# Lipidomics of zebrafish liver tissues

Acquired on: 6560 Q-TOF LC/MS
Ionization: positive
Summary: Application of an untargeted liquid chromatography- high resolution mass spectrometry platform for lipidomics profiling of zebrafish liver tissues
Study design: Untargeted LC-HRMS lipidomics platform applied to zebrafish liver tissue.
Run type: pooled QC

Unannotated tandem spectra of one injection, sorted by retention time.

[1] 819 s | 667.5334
strong (>30%): 228.9837 667.5273
medium (5-30%): 64.9771 258.0259 268.9986 353.9692 360.3578 408.9612 450.9412 574.9379

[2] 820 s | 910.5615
strong (>30%): 828.5499
medium (5-30%): 65.0378 228.9819 360.3648 362.3698 389.3936 390.4007 769.4708 795.6022 829.5632

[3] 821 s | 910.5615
strong (>30%): 828.5479 910.5517
medium (5-30%): 104.9925 360.3620 361.3636 362.3662 389.3958 390.3955 392.9922 829.5551

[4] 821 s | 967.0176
strong (>30%): 268.9991 433.0036 474.9906 515.0068 556.9966 638.9955 720.9949
medium (5-30%): 186.9945 392.9893 475.9859

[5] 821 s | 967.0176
strong (>30%): 392.9890 433.0052 515.0078 556.9943 639.0005 720.9969 803.0068 885.0045
medium (5-30%): 269.0039 967.0092

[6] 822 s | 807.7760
strong (>30%): 360.3625 388.3930
medium (5-30%): 184.0709 185.0769 361.3643 389.4001 434.0337 600.4515 748.5013
weak (<5%): 533.9441

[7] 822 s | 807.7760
strong (>30%): 360.3617 388.3927
medium (5-30%): 361.3684 389.3951
weak (<5%): 184.0732 361.2297 376.6508 389.4595

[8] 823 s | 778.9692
strong (>30%): 269.0009 360.3653 392.9883 440.5393
medium (5-30%): 228.9822 368.9539 433.0027 474.9937 532.3475 764.9252

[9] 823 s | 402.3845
strong (>30%): 91.0533 267.2650 402.3882
medium (5-30%): 283.2639 284.2691 310.3090 310.3523 311.3146

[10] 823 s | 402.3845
strong (>30%): 402.3866
medium (5-30%): 137.0541 283.2624 310.3109 310.3476 311.3461

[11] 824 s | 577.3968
strong (>30%): 64.9781 104.9911 186.9949 228.9822 268.9983 392.9890 577.3958
medium (5-30%): 310.9250 394.9588
weak (<5%): 474.9876

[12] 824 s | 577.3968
strong (>30%): 228.9815 268.9971 392.9886 577.3924
medium (5-30%): 64.9773 186.9959 248.8896 474.9892 475.9932 557.0037

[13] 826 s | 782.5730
strong (>30%): 228.9831 268.9989 433.0027 515.0082 556.9974 639.0001 721.0013
medium (5-30%): 392.9910 516.0092 782.5683

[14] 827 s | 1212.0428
strong (>30%): 268.9985 433.0035 515.0107 597.0146 679.0139 761.0162 843.0175 925.0234 1007.0272
medium (5-30%): 1089.0322

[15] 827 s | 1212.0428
strong (>30%): 433.0032 515.0064 679.0145 761.0140 843.0184 925.0226 1007.0248 1089.0332 1171.0275
medium (5-30%): 1049.0126

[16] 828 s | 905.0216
strong (>30%): 268.9962 433.0049 474.9907 515.0067 556.9965 638.9966 720.9968
medium (5-30%): 186.9934 228.9803 597.0071

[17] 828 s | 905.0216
strong (>30%): 268.9962 433.0031 515.0044 556.9949 597.0099 638.9978 679.0110 720.9994 803.0032 885.0068

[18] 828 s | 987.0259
strong (>30%): 268.9968 433.0029 515.0070 556.9937 720.9999
medium (5-30%): 392.9878 474.9916 597.0109 638.9953 803.0021

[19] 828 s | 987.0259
strong (>30%): 268.9967 433.0023 515.0060 597.0093 638.9985 679.0104 720.9982 761.0139 843.0230 885.0043

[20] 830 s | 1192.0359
strong (>30%): 268.9980 433.0047 474.9928 515.0132 720.9989 761.0182 843.0212 844.0364 925.0223 967.0074

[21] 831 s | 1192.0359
strong (>30%): 268.9983 515.0054 679.0133 720.9985 761.0208 843.0226 925.0166 1007.0261 1049.0084 1089.0399

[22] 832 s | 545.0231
strong (>30%): 135.0025 268.9967 299.0077
medium (5-30%): 104.9918 246.9468 298.8875 300.0055 408.9441 433.0031 463.0194

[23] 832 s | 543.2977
strong (>30%): 64.9754 186.9926 268.9962 543.2930
medium (5-30%): 104.9925 120.0004 134.0157 244.9541 408.9543 430.9307

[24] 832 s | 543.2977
strong (>30%): 186.9946 268.9968 543.2935
medium (5-30%): 104.9894 215.0666 228.9817 244.9516 408.9502 462.0344 490.9574

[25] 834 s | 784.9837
strong (>30%): 134.0196 269.0008 292.9608 374.9594
medium (5-30%): 86.0939 186.9959 432.9987 456.9633 556.9874 602.5192

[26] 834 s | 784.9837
strong (>30%): 104.9897 263.0253 268.9948 292.9558 500.9895 515.0117 538.9637 620.9719 702.9706
medium (5-30%): 728.1403

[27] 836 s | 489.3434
strong (>30%): 489.3397
medium (5-30%): 186.9932 209.0799
weak (<5%): 161.0565 453.2138

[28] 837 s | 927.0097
strong (>30%): 268.9956 352.9748 433.0057 434.9837 515.0086 516.9813 598.9853 680.9862
medium (5-30%): 392.9888 681.9885

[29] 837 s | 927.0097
strong (>30%): 268.9974 515.0065 762.9946 844.9932
medium (5-30%): 186.9921 680.9902 763.9989 843.0080 886.9735 927.0087

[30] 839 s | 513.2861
strong (>30%): 513.2806
medium (5-30%): 104.9926 267.0939 268.9960 348.9827

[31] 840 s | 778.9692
strong (>30%): 228.9816 284.9917 286.9661 345.1615 368.9414 392.9868 433.0045 450.9473 614.9517 616.9176
